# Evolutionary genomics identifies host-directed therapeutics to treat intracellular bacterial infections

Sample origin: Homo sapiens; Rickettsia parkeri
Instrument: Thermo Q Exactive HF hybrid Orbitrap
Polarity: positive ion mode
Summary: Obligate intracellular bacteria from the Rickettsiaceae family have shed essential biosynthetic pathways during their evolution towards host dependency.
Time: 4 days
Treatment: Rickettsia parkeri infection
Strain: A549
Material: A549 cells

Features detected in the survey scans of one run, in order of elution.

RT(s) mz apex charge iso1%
490 846.6954 8.7e6 1 53
490 924.7417 3.3e6 1 62
490 620.6344 3.5e6 1 50
490 707.7388 1.1e6 1 58
490 788.6513 1.0e6 1 46
491 920.7083 3.9e6 1 61
491 865.7143 2.9e6 1 53
491 956.7794 1.0e6 1 67
495 1188.1073 3.0e6 1 78
496 856.7237 4.1e6 1 56
496 878.7056 3.1e6 1 57
496 583.5663 1.5e6 1 45
496 923.7292 8.0e5 - -
496 605.5484 6.1e6 1 43
496 854.6636 1.2e6 1 52
497 668.6190 1.3e6 1 50
497 1214.1230 1.2e6 1 82
497 609.5819 7.9e5 1 44
498 631.5640 2.1e6 1 47
498 673.5749 1.8e6 1 48
500 856.6788 3.2e6 1 55
500 878.6592 7.8e5 1 57
501 699.5905 3.4e6 1 46
501 694.6348 3.9e6 1 48
503 725.6057 1.3e6 1 53
503 657.5800 8.9e5 1 49
503 698.6425 6.2e6 1 54
503 734.7136 9.5e5 1 42
504 720.6504 2.4e6 - -
504 763.7652 2.3e6 1 62
504 852.6456 1.8e6 1 49
504 662.6447 1.1e6 1 51
504 630.6174 9.1e5 1 47
504 862.7107 2.5e6 1 58
504 777.7811 2.3e6 1 59
504 830.6636 9.5e6 1 55
504 658.6498 4.2e6 1 51
504 841.7324 2.2e6 1 30
504 709.7530 1.4e6 1 50
504 962.7574 1.1e6 - -
505 608.6344 7.0e6 1 47
505 856.7167 4.2e6 1 60
505 695.7392 1.5e6 1 52
505 721.6547 1.4e6 - -
505 1348.2805 1.1e6 1 95
506 882.7316 4.1e6 1 59
506 840.7290 3.7e6 - -
506 880.6778 1.6e6 1 51
506 264.2684 1.5e6 1 18
506 614.6240 1.1e6 - -
506 860.7063 9.0e5 1 64
507 737.7491 1.1e7 1 52
507 708.6980 4.4e6 1 42
507 660.6653 4.2e6 1 53
507 723.7329 2.2e6 1 54
507 695.7031 2.0e6 1 43
507 680.6551 1.6e6 1 46
507 1300.2826 1.4e6 1 87
507 694.6824 1.3e6 - -
507 747.7702 1.1e6 1 59
507 912.7408 1.0e6 1 65
507 761.7859 9.5e5 1 60
508 1322.2646 5.0e6 1 96
508 688.6006 1.3e6 - -
508 301.7899 9.2e5 - -
509 735.7704 5.7e6 1 49
509 721.7546 6.0e6 1 56
510 884.7464 2.6e6 1 55
510 656.6318 2.4e6 1 48
510 886.7221 1.5e6 1 61
510 1030.8054 9.4e5 1 77
510 858.7308 3.6e6 1 57
510 692.7033 1.4e6 1 47
511 832.7156 1.2e6 - -
512 699.5960 2.4e6 1 48
512 786.7009 1.8e6 1 55
512 800.7167 1.7e6 1 57
513 980.2790 3.1e6 1 93
513 721.5783 9.2e5 1 44
514 1056.8215 7.7e5 1 72
517 814.6687 9.9e5 1 55
519 652.6612 1.8e6 1 44
520 1006.7842 8.1e5 1 65
523 622.6503 2.8e6 1 49
523 709.7545 8.2e5 1 49
523 812.6552 2.2e6 1 59
524 926.7578 3.3e6 1 61
524 874.7265 6.9e6 1 59
524 686.6426 3.2e6 1 46
525 765.7810 1.4e6 1 57
525 722.7140 9.5e5 1 46
525 664.6607 6.9e6 1 49
525 694.6712 1.0e6 1 61
526 646.6500 2.1e6 1 51
526 751.7651 1.4e6 1 48
526 1336.9292 1.2e6 1 76
527 648.6655 1.3e6 1 50
527 922.7238 1.2e6 1 57
528 1362.9452 4.8e6 1 85
529 1367.8996 1.7e6 1 83
